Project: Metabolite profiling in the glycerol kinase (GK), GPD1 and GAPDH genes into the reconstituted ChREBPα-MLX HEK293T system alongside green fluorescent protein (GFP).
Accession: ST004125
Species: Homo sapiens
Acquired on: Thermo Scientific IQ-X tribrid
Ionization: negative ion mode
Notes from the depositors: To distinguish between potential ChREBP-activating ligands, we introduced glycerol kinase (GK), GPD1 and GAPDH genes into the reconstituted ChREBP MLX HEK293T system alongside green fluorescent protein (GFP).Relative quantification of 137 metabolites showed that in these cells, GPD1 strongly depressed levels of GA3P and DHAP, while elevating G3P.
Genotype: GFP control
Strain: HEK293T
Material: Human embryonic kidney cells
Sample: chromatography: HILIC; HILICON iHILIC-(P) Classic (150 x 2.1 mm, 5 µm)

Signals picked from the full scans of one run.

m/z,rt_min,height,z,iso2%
83.025,6.16,1.7e4,-,-
190.054,6.16,1.6e4,-,-
140.035,6.16,1.6e4,-,-
178.018,6.16,1.6e4,-,-
127.076,6.16,1.5e4,-,-
362.969,6.16,1.5e4,-,-
205.071,6.16,1.5e4,-,-
165.041,6.16,1.4e4,-,-
170.046,6.16,1.4e4,-,-
125.024,6.18,6.9e4,-,-
99.926,6.18,3.6e4,-,-
217.046,6.18,2.9e4,-,-
247.040,6.21,2.2e5,-,-
103.999,6.21,2.0e5,-,-
116.035,6.21,1.9e5,1,-
290.099,6.21,1.4e5,-,-
337.095,6.21,1.3e5,-,-
260.089,6.21,9.9e4,-,-
273.109,6.21,9.7e4,-,-
302.066,6.21,6.1e4,-,-
107.035,6.21,4.5e4,-,-
73.029,6.21,4.3e4,-,-
230.078,6.21,3.8e4,-,-
158.034,6.21,3.1e4,-,-
96.009,6.21,3.0e4,-,-
174.023,6.21,2.8e4,-,-
140.010,6.21,2.7e4,-,-
127.051,6.21,2.6e4,-,-
412.128,6.21,2.5e4,-,-
122.025,6.21,2.2e4,-,-
138.020,6.21,2.1e4,-,-
572.257,6.21,2.0e4,-,-
172.061,6.21,1.7e4,-,-
328.151,6.21,1.7e4,-,-
83.014,6.21,1.6e4,-,-
355.097,6.21,1.6e4,-,-
166.051,6.21,1.6e4,-,-
147.049,6.21,1.6e4,-,-
170.082,6.21,1.5e4,-,-
196.065,6.21,1.4e4,-,-
471.079,6.21,1.4e4,-,-
126.031,6.23,1.9e5,1,29
129.056,6.23,1.8e5,1,-
209.067,6.23,1.7e5,-,-
170.833,6.23,1.5e5,-,-
193.013,6.23,1.4e5,-,-
126.998,6.23,1.3e5,-,-
85.004,6.23,1.2e5,-,-
118.992,6.23,1.1e5,-,-
130.051,6.23,1.1e5,-,-
112.052,6.23,1.1e5,-,-
158.082,6.23,1.0e5,-,-
168.836,6.23,8.1e4,-,-
317.099,6.23,7.7e4,-,-
172.830,6.23,6.8e4,-,-
85.029,6.23,6.4e4,-,-
217.017,6.23,5.8e4,-,-
129.019,6.23,4.8e4,-,-
145.050,6.23,4.3e4,-,-
195.010,6.23,4.0e4,-,-
192.066,6.23,3.7e4,-,-
166.009,6.23,3.6e4,-,-
212.023,6.23,3.4e4,-,-
174.828,6.23,3.3e4,-,-
269.088,6.23,2.7e4,-,-
115.004,6.23,2.6e4,-,-
700.189,6.23,2.0e4,-,-
103.015,6.23,1.7e4,-,-
100.971,6.23,1.6e4,-,-
110.097,6.26,2.1e5,1,-
197.093,6.26,1.9e5,1,-
259.130,6.26,1.8e5,-,-
231.081,6.26,1.4e5,-,-
178.051,6.26,1.3e5,-,-
162.982,6.26,1.3e5,-,-
88.004,6.26,1.2e5,-,-
130.889,6.26,1.1e5,1,-
133.052,6.26,1.1e5,-,-
319.006,6.26,1.1e5,-,-
76.970,6.26,1.0e5,-,-
109.077,6.26,1.0e5,-,-
164.012,6.26,9.5e4,-,-
114.031,6.26,9.0e4,-,-
98.025,6.26,9.0e4,-,-
128.892,6.26,8.4e4,-,-
282.033,6.26,8.2e4,-,-
290.775,6.26,7.9e4,-,-
72.943,6.26,7.8e4,-,-
361.007,6.26,7.6e4,-,-
204.088,6.26,7.2e4,-,-
205.052,6.26,6.5e4,-,-
246.109,6.26,5.9e4,-,-
205.083,6.26,5.6e4,-,-
144.066,6.26,5.6e4,-,-
84.009,6.26,5.2e4,-,-
185.057,6.26,4.9e4,-,-
153.067,6.26,4.8e4,-,-
156.030,6.26,4.7e4,-,-
99.045,6.26,4.6e4,-,-
311.047,6.26,4.1e4,-,-
321.003,6.26,3.9e4,-,-
114.020,6.26,3.9e4,-,-
99.009,6.26,3.5e4,-,-
95.980,6.26,3.4e4,-,-
123.056,6.26,3.4e4,-,-
215.869,6.26,3.1e4,-,-
112.015,6.26,2.8e4,-,-
240.088,6.26,2.8e4,-,-
422.178,6.26,2.8e4,-,-
257.062,6.26,2.4e4,-,-
360.010,6.26,2.4e4,-,-
202.083,6.26,2.3e4,-,-
433.193,6.26,2.1e4,-,-
204.056,6.26,2.1e4,-,-
318.010,6.26,2.1e4,-,-
88.803,6.26,2.0e4,-,-
241.029,6.26,2.0e4,-,-
203.092,6.26,2.0e4,-,-
154.026,6.26,1.8e4,-,-
134.943,6.26,1.8e4,-,-
186.077,6.26,1.7e4,-,-
318.979,6.26,1.7e4,-,-
164.035,6.26,1.7e4,-,-
138.860,6.26,1.4e4,-,-
210.932,6.28,1.8e5,-,-
171.077,6.28,1.6e5,-,-
323.079,6.28,1.5e5,1,-
312.999,6.28,1.1e5,-,-
84.045,6.28,8.0e4,-,-
78.959,6.28,7.1e4,-,-
209.934,6.28,5.9e4,-,-
132.946,6.28,5.5e4,-,-
142.973,6.28,5.3e4,-,-
140.976,6.28,5.2e4,-,-
172.958,6.28,4.5e4,-,-
87.973,6.28,3.8e4,-,-
288.909,6.28,3.2e4,-,-
201.124,6.28,3.0e4,-,-
150.023,6.28,2.6e4,-,-
195.976,6.28,2.4e4,-,-
268.901,6.28,1.9e4,-,-
320.110,6.28,1.7e4,-,-
145.025,6.28,1.7e4,-,-
362.102,6.28,1.6e4,-,-
153.030,6.28,1.5e4,-,-
145.062,6.30,8.0e4,1,-
322.083,6.30,4.3e4,-,-
70.946,6.30,4.0e4,-,-
89.970,6.30,2.8e4,-,-
286.912,6.33,7.6e4,-,-
279.053,6.33,5.9e4,-,-
228.099,6.33,5.7e4,-,-
302.136,6.33,2.2e4,-,-
217.083,6.33,1.6e4,-,-
163.840,6.33,1.5e4,-,-
172.098,6.35,1.5e5,1,-
239.003,6.35,5.4e4,-,-
232.094,6.35,4.5e4,-,-
291.066,6.35,2.2e4,-,-
238.007,6.35,1.4e4,-,-
307.115,6.38,2.0e4,-,-
242.115,6.38,1.9e4,-,-
111.020,6.41,1.9e5,-,-
287.052,6.41,1.9e5,1,-
784.149,6.41,1.0e5,1,-
283.068,6.41,3.4e4,-,-
376.082,6.41,2.7e4,-,-
132.886,6.41,2.6e4,-,-
455.097,6.41,2.1e4,-,-
201.088,6.43,2.5e4,-,-
162.041,6.43,2.4e4,-,-
141.049,6.43,1.4e4,-,-
348.087,6.46,2.1e5,-,-
342.119,6.46,9.6e4,-,-
175.072,6.46,8.1e4,-,-
290.088,6.46,4.8e4,-,-
220.083,6.46,3.1e4,-,-
202.072,6.46,1.9e4,-,-
408.162,6.48,1.2e5,1,-
173.082,6.48,1.2e5,-,-
161.057,6.48,1.2e5,-,-
277.032,6.48,9.2e4,-,-
181.029,6.48,5.3e4,-,-
282.109,6.48,5.2e4,-,-
360.087,6.48,4.9e4,-,-
233.042,6.48,4.1e4,-,-
449.188,6.48,2.7e4,-,-
277.086,6.48,2.4e4,-,-
216.043,6.51,1.5e5,-,-
293.081,6.51,1.4e5,-,-
75.009,6.51,1.4e5,-,-
144.030,6.51,1.3e5,-,-
187.109,6.51,1.3e5,-,-
88.004,6.51,1.1e5,-,-
263.071,6.51,1.1e5,-,-
152.996,6.51,9.7e4,-,-
216.088,6.51,8.8e4,1,-
253.999,6.51,8.4e4,-,-
188.068,6.51,8.3e4,-,-
144.067,6.51,7.0e4,-,-
